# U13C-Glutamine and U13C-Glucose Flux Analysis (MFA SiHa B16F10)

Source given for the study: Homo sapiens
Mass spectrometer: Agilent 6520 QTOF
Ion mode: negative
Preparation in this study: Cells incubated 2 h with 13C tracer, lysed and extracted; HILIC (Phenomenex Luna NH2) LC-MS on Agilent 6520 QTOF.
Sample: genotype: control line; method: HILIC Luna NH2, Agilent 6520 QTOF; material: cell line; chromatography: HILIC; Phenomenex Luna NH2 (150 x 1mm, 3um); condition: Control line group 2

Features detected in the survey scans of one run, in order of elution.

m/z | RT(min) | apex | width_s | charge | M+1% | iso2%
558.360 | 10.17 | 1.2e3 | 17 | 1 | 57 | -
216.086 | 10.18 | 4.3e3 | 23 | - | - | -
324.078 | 10.18 | 2.0e3 | 21 | - | - | -
278.064 | 10.18 | 1.3e3 | 20 | - | - | -
549.175 | 10.18 | 1.3e3 | 13 | - | - | -
401.053 | 10.18 | 1.1e3 | 15 | - | - | -
444.199 | 10.22 | 1.6e3 | 10 | - | - | -
399.056 | 10.22 | 1.5e3 | 23 | - | - | -
451.178 | 10.22 | 1.3e3 | 19 | - | - | -
453.178 | 10.22 | 1.1e3 | 8 | - | - | -
400.054 | 10.25 | 4.3e3 | 21 | - | - | -
88.041 | 10.25 | 4.2e3 | 21 | - | - | -
276.061 | 10.25 | 2.7e3 | 18 | - | - | -
392.072 | 10.25 | 1.5e3 | 27 | - | - | -
345.102 | 10.25 | 1.2e3 | 8 | - | - | -
164.038 | 10.28 | 2.0e3 | 31 | - | - | -
212.021 | 10.32 | 2.7e3 | 30 | - | - | -
331.117 | 10.32 | 1.5e3 | 11 | - | - | -
281.095 | 10.32 | 1.3e3 | 9 | - | - | -
271.098 | 10.35 | 3.1e3 | 52 | - | - | -
347.144 | 10.35 | 1.2e3 | 11 | - | - | -
215.046 | 10.37 | 1.3e3 | 14 | - | - | -
373.167 | 10.37 | 1.0e3 | 9 | - | - | -
130.041 | 10.38 | 4.0e3 | 18 | - | - | -
131.045 | 10.38 | 2.0e3 | 20 | - | - | -
372.107 | 10.38 | 1.7e3 | 18 | - | - | -
275.103 | 10.38 | 1.2e3 | 7 | - | - | -
132.049 | 10.40 | 1.1e3 | 14 | - | - | -
287.142 | 10.42 | 3.9e3 | 20 | - | - | -
129.041 | 10.43 | 3.1e3 | 22 | - | - | -
999.922 | 10.43 | 2.4e3 | 4 | - | - | -
120.038 | 10.43 | 2.0e3 | 13 | - | - | -
691.976 | 10.43 | 1.9e3 | 5 | - | - | -
130.085 | 10.43 | 1.5e3 | 54 | - | - | -
144.063 | 10.43 | 1.4e3 | 22 | - | - | -
289.059 | 10.43 | 1.2e3 | 20 | - | - | -
237.092 | 10.43 | 1.1e3 | 10 | - | - | -
132.047 | 10.43 | 1.1e3 | 12 | - | - | -
309.114 | 10.45 | 1.2e3 | 19 | - | - | -
137.035 | 10.47 | 1.9e3 | 32 | - | - | -
347.087 | 10.47 | 1.3e3 | 16 | - | - | -
248.043 | 10.47 | 1.1e3 | 30 | - | - | -
391.105 | 10.47 | 1.0e3 | 19 | - | - | -
156.004 | 10.48 | 2.0e3 | 16 | - | - | -
331.111 | 10.50 | 1.9e3 | 17 | - | - | -
227.201 | 10.50 | 1.6e3 | 67 | - | - | -
329.092 | 10.50 | 1.0e3 | 42 | - | - | -
215.048 | 10.52 | 1.9e3 | 22 | - | - | -
287.643 | 10.53 | 1.6e3 | 12 | - | - | -
192.018 | 10.57 | 1.5e3 | 16 | - | - | -
347.092 | 10.57 | 1.5e3 | 10 | - | - | -
275.107 | 10.57 | 1.2e3 | 9 | - | - | -
185.022 | 10.58 | 3.5e3 | 18 | - | - | -
140.012 | 10.58 | 1.5e3 | 34 | - | - | -
304.063 | 10.58 | 1.4e3 | 31 | - | - | -
417.077 | 10.58 | 1.1e3 | 14 | - | - | -
345.091 | 10.60 | 2.1e3 | 29 | - | - | -
217.060 | 10.62 | 2.9e3 | 15 | - | - | -
331.265 | 10.62 | 1.2e3 | 36 | - | - | -
392.289 | 10.62 | 1.0e3 | 39 | - | - | -
157.122 | 10.63 | 1.6e3 | 99 | - | - | -
188.032 | 10.63 | 1.3e3 | 19 | - | - | -
74.025 | 10.65 | 2.6e3 | 17 | - | - | -
210.925 | 10.65 | 1.5e3 | 22 | - | - | -
288.069 | 10.65 | 1.3e3 | 9 | - | - | -
195.042 | 10.67 | 2.2e3 | 17 | - | - | -
325.029 | 10.68 | 2.1e3 | 31 | - | - | -
174.060 | 10.68 | 1.2e3 | 40 | - | - | -
116.035 | 10.70 | 1.9e3 | 21 | - | - | -
173.957 | 10.72 | 2.4e3 | 63 | - | - | -
331.109 | 10.73 | 1.6e3 | 23 | - | - | -
147.048 | 10.73 | 1.3e3 | 21 | - | - | -
180.065 | 10.75 | 1.0e3 | 55 | - | - | -
280.135 | 10.77 | 2.1e3 | 16 | - | - | -
168.076 | 10.77 | 1.1e3 | 18 | - | - | -
174.956 | 10.78 | 1.9e3 | 65 | - | - | -
286.913 | 10.78 | 1.6e3 | 26 | - | - | -
232.924 | 10.80 | 4.1e3 | 49 | - | - | -
272.116 | 10.80 | 1.7e3 | 9 | - | - | -
253.019 | 10.82 | 1.1e3 | 27 | - | - | -
258.925 | 10.83 | 1.3e3 | 24 | - | - | -
254.906 | 10.83 | 1.3e3 | 25 | - | - | -
271.096 | 10.87 | 2.9e3 | 8 | - | - | -
289.065 | 10.87 | 1.7e3 | 36 | - | - | -
331.268 | 10.87 | 1.2e3 | 25 | - | - | -
136.937 | 10.88 | 3.3e3 | 54 | - | - | -
233.046 | 10.88 | 1.7e3 | 25 | - | - | -
292.891 | 10.88 | 1.2e3 | 39 | - | - | -
156.954 | 10.90 | 2.2e3 | 10 | - | - | -
272.111 | 10.92 | 1.8e3 | 5 | - | - | -
176.928 | 10.92 | 1.7e3 | 33 | - | - | -
138.942 | 10.92 | 1.4e3 | 23 | - | - | -
177.041 | 10.93 | 1.9e3 | 42 | - | - | -
171.138 | 10.93 | 1.1e3 | 51 | - | - | -
289.063 | 10.95 | 1.9e3 | 28 | - | - | -
122.967 | 10.95 | 1.8e3 | 19 | - | - | -
274.122 | 10.95 | 1.1e3 | 6 | - | - | -
116.964 | 10.97 | 3.9e3 | 19 | - | - | -
155.946 | 10.97 | 1.3e3 | 51 | - | - | -
228.931 | 10.98 | 2.0e3 | 19 | - | - | -
98.952 | 10.98 | 1.8e3 | 21 | - | - | -
236.063 | 10.98 | 1.4e3 | 10 | - | - | -
275.107 | 10.98 | 1.2e3 | 17 | - | - | -
156.952 | 11.00 | 2.2e3 | 14 | - | - | -
274.058 | 11.00 | 1.2e3 | 29 | - | - | -
194.939 | 11.02 | 3.9e3 | 34 | - | - | -
294.903 | 11.02 | 2.4e3 | 13 | - | - | -
134.973 | 11.02 | 1.5e3 | 31 | - | - | -
246.899 | 11.02 | 1.1e3 | 12 | - | - | -
249.030 | 11.03 | 1.5e3 | 9 | - | - | -
164.976 | 11.05 | 1.4e3 | 32 | - | - | -
400.868 | 11.05 | 1.1e3 | 20 | - | - | -
334.895 | 11.07 | 1.4e3 | 13 | - | - | -
130.086 | 11.07 | 1.0e3 | 17 | - | - | -
152.938 | 11.08 | 1.3e3 | 17 | - | - | -
258.047 | 11.08 | 1.3e3 | 23 | - | - | -
238.958 | 11.08 | 1.3e3 | 15 | - | - | -
222.933 | 11.08 | 1.0e3 | 17 | - | - | -
198.965 | 11.10 | 3.5e3 | 28 | - | - | -
273.629 | 11.12 | 4.0e3 | 22 | - | - | -
358.936 | 11.12 | 3.5e3 | 10 | - | - | -
336.905 | 11.12 | 1.7e3 | 28 | - | - | -
196.071 | 11.13 | 1.2e3 | 20 | - | - | -
336.960 | 11.15 | 1.6e3 | 35 | - | - | -
302.948 | 11.15 | 1.4e3 | 26 | - | - | -
249.033 | 11.15 | 1.4e3 | 8 | - | - | -
236.067 | 11.17 | 1.4e3 | 24 | - | - | -
280.970 | 11.18 | 3.5e3 | 11 | - | - | -
442.138 | 11.18 | 1.4e3 | 8 | - | - | -
155.066 | 11.18 | 1.3e3 | 9 | - | - | -
227.201 | 11.18 | 1.2e3 | 40 | - | - | -
340.049 | 11.20 | 1.1e3 | 19 | - | - | -
257.046 | 11.22 | 2.3e3 | 29 | - | - | -
274.128 | 11.23 | 2.3e3 | 18 | - | - | -
265.147 | 11.23 | 1.3e3 | 15 | - | - | -
466.946 | 11.23 | 1.1e3 | 7 | - | - | -
272.109 | 11.23 | 1.1e3 | 23 | - | - | -
221.053 | 11.25 | 2.1e3 | 19 | - | - | -
120.037 | 11.25 | 1.8e3 | 25 | - | - | -
465.175 | 11.25 | 1.2e3 | 7 | - | - | -
380.928 | 11.25 | 1.1e3 | 34 | - | - | -
691.973 | 11.25 | 1.1e3 | 11 | - | - | -
304.938 | 11.27 | 1.6e3 | 45 | - | - | -
546.893 | 11.27 | 1.2e3 | 16 | - | - | -
143.107 | 11.28 | 1.1e3 | 25 | - | - | -
155.945 | 11.28 | 1.0e3 | 10 | - | - | -
604.928 | 11.30 | 1.9e3 | 11 | - | - | -
238.080 | 11.30 | 1.8e3 | 29 | - | - | -
247.984 | 11.30 | 1.2e3 | 34 | - | - | -
339.045 | 11.30 | 1.1e3 | 26 | - | - | -
468.940 | 11.32 | 1.6e3 | 40 | - | - | -
320.085 | 11.33 | 1.5e3 | 17 | - | - | -
384.950 | 11.33 | 1.3e3 | 21 | - | - | -
568.882 | 11.33 | 1.1e3 | 8 | - | - | -
198.084 | 11.33 | 1.0e3 | 6 | - | - | -
257.049 | 11.35 | 2.1e3 | 27 | - | - | -
462.925 | 11.35 | 1.7e3 | 56 | - | - | -
792.902 | 11.35 | 1.2e3 | 8 | - | - | -
590.987 | 11.37 | 1.1e3 | 11 | - | - | -
544.922 | 11.38 | 2.0e3 | 16 | - | - | -
386.939 | 11.38 | 1.8e3 | 20 | - | - | -
320.082 | 11.38 | 1.4e3 | 15 | - | - | -
178.982 | 11.38 | 1.2e3 | 42 | - | - | -
446.960 | 11.40 | 1.2e3 | 12 | - | - | -
380.106 | 11.42 | 2.1e3 | 9 | - | - | -
289.067 | 11.42 | 1.4e3 | 25 | - | - | -
622.879 | 11.42 | 1.1e3 | 11 | - | - | -
211.072 | 11.43 | 1.2e3 | 19 | - | - | -
710.886 | 11.45 | 2.1e3 | 14 | - | - | -
462.106 | 11.45 | 1.5e3 | 23 | - | - | -
402.086 | 11.45 | 1.5e3 | 20 | - | - | -
451.160 | 11.47 | 1.6e3 | 66 | - | - | -
650.883 | 11.47 | 1.4e3 | 30 | 1 | 53 | -
396.967 | 11.47 | 1.3e3 | 16 | - | - | -
484.088 | 11.47 | 1.0e3 | 26 | - | - | -
275.106 | 11.47 | 1.0e3 | 19 | - | - | -
320.974 | 11.48 | 1.2e3 | 27 | - | - | -
608.977 | 11.48 | 1.2e3 | 13 | - | - | -
686.926 | 11.50 | 1.5e3 | 19 | - | - | -
706.850 | 11.50 | 1.3e3 | 11 | - | - | -
560.964 | 11.50 | 1.3e3 | 4 | - | - | -
568.893 | 11.50 | 1.3e3 | 13 | - | - | -
392.290 | 11.50 | 1.1e3 | 31 | - | - | -
386.939 | 11.52 | 1.6e3 | 75 | - | - | -
389.032 | 11.52 | 1.4e3 | 8 | - | - | -
272.102 | 11.52 | 1.4e3 | 47 | - | - | -
380.102 | 11.53 | 1.7e3 | 32 | - | - | -
774.956 | 11.53 | 1.7e3 | 16 | - | - | -
118.969 | 11.53 | 1.4e3 | 81 | - | - | -
708.889 | 11.53 | 1.4e3 | 11 | - | - | -
389.028 | 11.53 | 1.3e3 | 17 | - | - | -
628.894 | 11.55 | 2.5e3 | 53 | - | - | -
634.035 | 11.55 | 1.4e3 | 16 | - | - | -
522.942 | 11.57 | 3.5e3 | 60 | - | - | -
193.054 | 11.57 | 2.7e3 | 79 | - | - | -
710.887 | 11.57 | 2.4e3 | 11 | - | - | -
466.177 | 11.57 | 1.6e3 | 47 | - | - | -
556.940 | 11.57 | 1.2e3 | 23 | - | - | -
652.870 | 11.57 | 1.1e3 | 20 | - | - | -
314.963 | 11.57 | 1.0e3 | 13 | - | - | -
